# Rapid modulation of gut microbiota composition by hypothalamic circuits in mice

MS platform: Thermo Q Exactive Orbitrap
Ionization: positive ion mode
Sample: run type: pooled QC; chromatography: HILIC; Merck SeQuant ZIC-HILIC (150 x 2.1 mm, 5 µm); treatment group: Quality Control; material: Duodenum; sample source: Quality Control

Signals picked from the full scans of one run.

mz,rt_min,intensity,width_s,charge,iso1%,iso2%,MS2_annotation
516.299,6.38,5.9e6,20,1,28,4,C26H46NO7S+
83.060,6.43,1.6e8,59,-,-,-,
114.066,6.49,2.7e6,13,-,-,-,
748.527,6.49,2.1e6,13,1,49,-,
776.558,6.49,1.6e6,10,1,48,20,
132.102,6.49,1.5e6,20,-,-,-,C6H14NO2+
752.558,6.49,1.5e6,13,1,46,-,
300.289,6.54,2.3e6,10,1,19,-,
724.527,6.54,1.3e6,13,1,42,13,
768.553,6.60,6.9e6,13,1,46,13,
792.553,6.60,1.4e6,13,1,46,19,PE 40:6; C45H78NO8P [M+H]+
156.138,6.65,9.9e6,13,1,10,-,
740.522,6.65,2.1e6,13,1,43,-,PE 36:4; C41H74NO8P [M+H]+
260.185,6.65,1.9e6,13,1,14,-,
742.537,6.71,2.0e6,13,1,42,-,
744.553,6.76,5.7e6,13,1,47,14,C41H79NO8P+
716.522,6.76,3.3e6,13,1,44,11,PE 34:2; C39H74NO8P [M+H]+
102.091,6.76,1.6e6,85,1,5,-,
533.326,6.82,5.9e7,16,1,30,4,
516.299,6.82,1.0e7,16,1,27,3,
84.064,6.82,8.0e6,13,1,2,-,
498.288,6.82,2.2e6,16,1,26,3,C26H44NO6S+
84.057,6.82,1.4e6,43,1,6,-,
83.060,6.87,1.6e8,72,1,5,-,
84.081,6.87,4.5e6,69,-,-,-,C5H10N+
114.066,6.87,2.8e6,23,-,-,-,
151.061,6.87,1.9e6,10,-,-,-,
246.170,6.93,1.1e7,13,1,12,-,
344.254,6.98,1.8e6,26,1,18,-,
74.096,7.04,2.8e6,10,1,12,-,
118.086,7.09,1.5e6,29,-,-,-,
144.982,7.14,3.2e6,16,-,-,-,
160.133,7.14,2.5e6,13,1,9,-,C8H18NO2+
132.102,7.14,2.3e6,23,-,-,-,C6H14NO2+
130.159,7.14,2.3e6,46,-,-,-,
151.061,7.14,2.3e6,23,-,-,-,C6H7N4O+
279.170,7.14,2.0e6,10,1,17,-,
130.086,7.14,1.8e6,52,-,-,-,C6H12NO2+
88.076,7.14,1.4e6,26,1,4,-,
116.107,7.20,5.8e7,13,1,6,-,C6H14NO+
123.055,7.20,6.5e6,42,1,7,-,
245.186,7.20,4.1e6,16,1,12,-,
232.154,7.25,2.9e7,13,1,11,-,CAR 4:0; C11H21NO4 [M+H]+
95.060,7.31,7.6e6,23,1,6,-,C5H7N2+
128.107,7.31,2.7e6,13,-,-,-,C7H14NO+
137.046,7.36,5.7e7,13,1,5,-,
269.088,7.36,5.0e7,10,1,11,-,
81.045,7.36,1.7e7,20,-,-,-,C4H5N2+
84.064,7.36,7.7e6,39,-,-,-,
788.543,7.42,1.9e6,20,1,43,16,PS 36:2; C42H78NO10P [M+H]+
311.160,7.47,2.7e6,16,1,15,-,
318.300,7.53,6.8e6,10,1,18,-,
144.982,7.58,3.5e6,20,-,-,-,
84.081,7.58,3.4e6,32,-,-,-,C5H10N+
132.102,7.58,3.0e6,23,-,-,-,
114.091,7.58,2.8e6,13,1,7,-,
279.170,7.58,2.3e6,13,-,-,-,
118.086,7.58,1.6e6,39,-,-,-,
549.320,7.58,1.5e6,13,1,28,-,
328.223,7.58,1.4e6,13,1,18,6,
114.066,7.63,4.3e6,46,-,-,-,
158.154,7.63,2.2e6,13,-,-,-,
146.980,7.63,1.6e6,49,1,4,-,
231.170,7.74,8.7e6,16,1,12,-,
318.191,7.74,2.1e6,13,-,-,-,CAR 8:1;O2; C15H27NO6 [M+H]+
478.293,7.74,1.8e6,16,-,-,-,
83.060,7.80,1.4e8,16,-,-,-,
218.139,7.80,2.8e7,13,1,11,1,
482.324,7.80,1.9e7,13,-,-,-,
480.308,7.80,4.6e6,13,1,23,-,LPE 18:1; C23H46NO7P [M+H]+
144.982,7.80,3.7e6,23,1,4,48,
263.142,7.80,1.8e6,10,1,13,-,C11H23N2O3S+
454.292,7.85,1.0e7,13,1,22,-,LPE 16:0; C21H44NO7P [M+H]+
100.076,7.85,3.3e6,75,1,6,-,
229.154,7.90,2.0e7,13,1,12,-,
114.066,7.90,4.6e6,19,-,-,-,
90.091,7.90,3.5e6,98,-,-,-,
495.296,7.90,2.3e6,13,1,30,-,C28H39N4O4+
130.159,7.90,1.8e6,16,-,-,-,
118.086,7.90,1.7e6,23,-,-,-,
160.133,7.96,2.0e8,13,1,8,-,
83.060,7.96,1.5e8,45,1,0,-,
207.113,7.96,2.9e7,13,-,-,-,C11H15N2O2+
81.045,7.96,1.9e7,72,-,-,-,C4H5N2+
217.140,7.96,1.3e7,13,-,-,-,
95.060,7.96,8.2e6,55,-,-,-,C5H7N2+
84.064,7.96,7.2e6,16,-,-,-,
132.102,7.96,3.8e6,23,1,7,-,
182.985,7.96,1.4e6,42,1,6,9,
173.128,8.01,2.4e7,10,1,8,-,C8H17N2O2+
180.145,8.01,9.2e6,10,-,-,-,
114.091,8.01,3.2e6,13,-,-,-,C6H12NO+
834.600,8.06,6.9e6,10,1,51,-,PC 40:6; C48H84NO8P [M+H]+
766.574,8.06,2.3e6,10,-,-,-,
102.091,8.06,2.0e6,29,-,-,-,
782.569,8.12,7.7e7,10,1,49,-,
810.600,8.12,2.8e7,13,1,49,15,PC 38:4; C46H84NO8P [M+H]+
806.569,8.12,1.2e7,13,1,51,-,PC 38:6; C46H80NO8P [M+H]+
808.583,8.12,7.6e6,10,1,48,-,
780.553,8.12,2.6e6,10,1,50,-,PC 36:5; C44H78NO8P [M+H]+
384.114,8.12,1.9e6,13,1,14,-,C14H18N5O8+
786.600,8.23,4.1e7,17,1,48,13,PC 36:2; C44H84NO8P [M+H]+
756.553,8.23,2.3e6,13,-,-,-,
758.569,8.29,1.2e8,13,1,47,16,PC 34:2; C42H80NO8P [M+H]+
166.086,8.34,2.9e8,13,-,-,-,Phenylalanine; C9H11NO2 [M+H]+
176.113,8.34,1.4e8,13,-,-,-,
120.081,8.34,4.6e7,13,-,-,-,C8H10N+
104.106,8.34,2.6e7,19,-,-,-,C5H14NO [M]+
84.064,8.34,6.8e6,81,-,-,-,
60.081,8.34,3.8e6,13,-,-,-,
84.081,8.34,1.9e6,55,-,-,-,C5H10N+
204.123,8.40,1.4e8,9,1,10,1,Acetylcarnitine; C9H17NO4 [M+H]+
215.139,8.40,5.1e6,13,-,-,-,
116.107,8.40,2.9e6,10,-,-,-,C6H14NO+
105.110,8.45,8.6e7,13,1,3,-,
104.110,8.45,3.8e7,9,1,8,10,
182.030,8.45,1.4e6,9,-,-,-,
104.107,8.50,1.5e9,13,1,0,-,C5H14NO [M]+
207.206,8.50,7.4e6,13,-,-,-,
105.104,8.50,6.1e6,16,1,6,-,
132.102,8.55,4.2e8,9,1,6,-,
139.119,8.55,1.4e8,9,-,-,-,
105.110,8.55,8.6e7,16,1,3,-,
86.096,8.55,1.1e7,9,-,-,-,
104.101,8.55,1.5e6,16,-,-,-,
133.099,8.55,1.4e6,9,-,-,-,
104.100,8.55,1.4e6,16,-,-,-,
243.182,8.55,1.3e6,9,-,-,-,
104.107,8.61,8.3e8,9,1,0,-,C5H14NO [M]+
114.066,8.61,4.9e7,13,1,4,-,
159.113,8.61,4.7e6,16,-,-,-,C7H15N2O2+
118.086,8.61,1.6e6,29,-,-,-,
165.126,8.66,1.9e6,13,-,-,-,
703.575,8.77,4.9e7,10,1,42,-,
138.116,8.77,8.1e6,13,-,-,-,
130.086,8.77,7.3e6,13,-,-,-,C6H12NO2+
203.139,8.77,6.9e6,13,1,10,-,
92.110,8.77,4.9e6,10,-,-,-,
148.133,8.77,2.0e6,13,1,8,-,
229.154,8.77,1.4e6,16,1,13,-,
146.117,8.82,5.5e7,13,1,8,-,C7H16NO2+
81.045,8.82,2.0e7,19,-,-,-,
689.559,8.82,2.6e6,13,-,-,-,
151.061,8.82,2.3e6,52,-,-,-,C6H7N4O+
262.165,8.82,1.7e6,13,1,12,-,CAR 5:0;O; C12H23NO5 [M+H]+
83.060,8.87,1.1e8,29,-,-,-,
205.097,8.87,5.5e7,10,1,12,-,Tryptophan; C11H12N2O2 [M+H]+
188.071,8.87,1.3e7,10,-,-,-,
95.060,8.87,8.7e6,39,-,-,-,C5H7N2+
160.133,8.87,3.6e6,13,1,9,-,C8H18NO2+
123.055,8.87,2.5e6,23,1,8,-,
74.096,8.87,1.3e6,20,-,-,-,
520.340,8.93,1.3e7,10,1,26,-,LPC 18:2; C26H50NO7P [M+H]+
284.099,8.93,3.8e6,10,-,-,-,C10H14N5O5+
152.057,8.93,1.6e6,10,-,-,-,
613.282,8.98,4.4e6,13,1,29,-,
116.107,8.98,2.0e6,13,-,-,-,C6H14NO+
524.371,9.04,1.8e7,13,1,28,4,LPC 18:0; C26H54NO7P [M+H]+
522.356,9.04,3.5e6,16,1,29,-,
60.064,9.04,1.4e6,13,-,-,-,
496.340,9.09,9.3e7,10,1,27,4,LPC 16:0; C24H50NO7P [M+H]+
90.091,9.09,6.5e6,29,1,5,-,
494.324,9.15,4.1e6,13,1,24,-,
103.087,9.15,2.1e6,13,-,-,-,C4H11N2O+
233.149,9.15,1.5e6,13,-,-,-,
156.072,9.20,1.0e8,13,-,-,-,
150.058,9.20,8.4e7,13,1,8,4,Methionine; C5H11NO2S [M+H]+
81.045,9.20,2.1e7,13,-,-,-,
138.049,9.20,6.6e6,13,-,-,-,
133.032,9.20,6.0e6,13,1,6,-,C5H9O2S+
158.068,9.20,4.6e6,13,-,-,-,
155.069,9.20,4.4e6,13,-,-,-,
162.076,9.20,2.9e6,13,-,-,-,Glutamic acid gamma methyl ester; C6H11NO4 [M+H]+
383.228,9.20,2.0e6,13,1,17,-,C18H31N4O5+
267.134,9.20,1.5e6,13,-,-,-,C13H19N2O4+
132.102,9.25,1.6e7,39,-,-,-,C6H14NO2+
244.093,9.31,1.2e7,10,-,-,-,
112.051,9.31,5.2e6,13,1,4,-,Cytosine; C4H5N3O [M+H]+
182.985,9.31,1.3e6,64,-,-,-,
141.113,9.36,4.8e6,19,-,-,-,
100.076,9.36,3.0e6,49,-,-,-,
74.096,9.36,1.3e6,77,-,-,-,
334.186,9.36,1.2e6,13,1,15,-,
114.066,9.41,6.5e6,52,-,-,-,
143.118,9.41,4.4e6,13,1,6,-,C7H15N2O+
144.982,9.41,1.7e6,29,-,-,-,
261.144,9.41,1.7e6,19,1,11,-,C11H21N2O5+
123.055,9.41,1.4e6,42,-,-,-,Nicotinamide; C6H6N2O [M+H]+
146.092,9.47,4.9e7,10,-,-,-,4-guanidinobutanoic acid; C5H11N3O2 [M+H]+
120.102,9.47,1.2e7,19,1,5,4,
189.123,9.47,7.1e6,16,1,8,-,C8H17N2O3+
114.091,9.47,1.3e6,42,1,7,26,C6H12NO+
375.223,9.47,1.2e6,13,1,17,-,
248.149,9.52,1.1e7,16,1,11,1,CAR 4:0;O; C11H21NO5 [M+H]+
223.107,9.52,2.7e6,16,1,11,-,
233.149,9.52,1.2e6,23,-,-,-,
95.060,9.58,8.4e6,35,1,6,1,C5H7N2+
161.092,9.58,2.8e6,13,-,-,-,
148.097,9.58,2.4e6,13,-,-,-,
64.016,9.58,1.5e6,32,1,3,-,
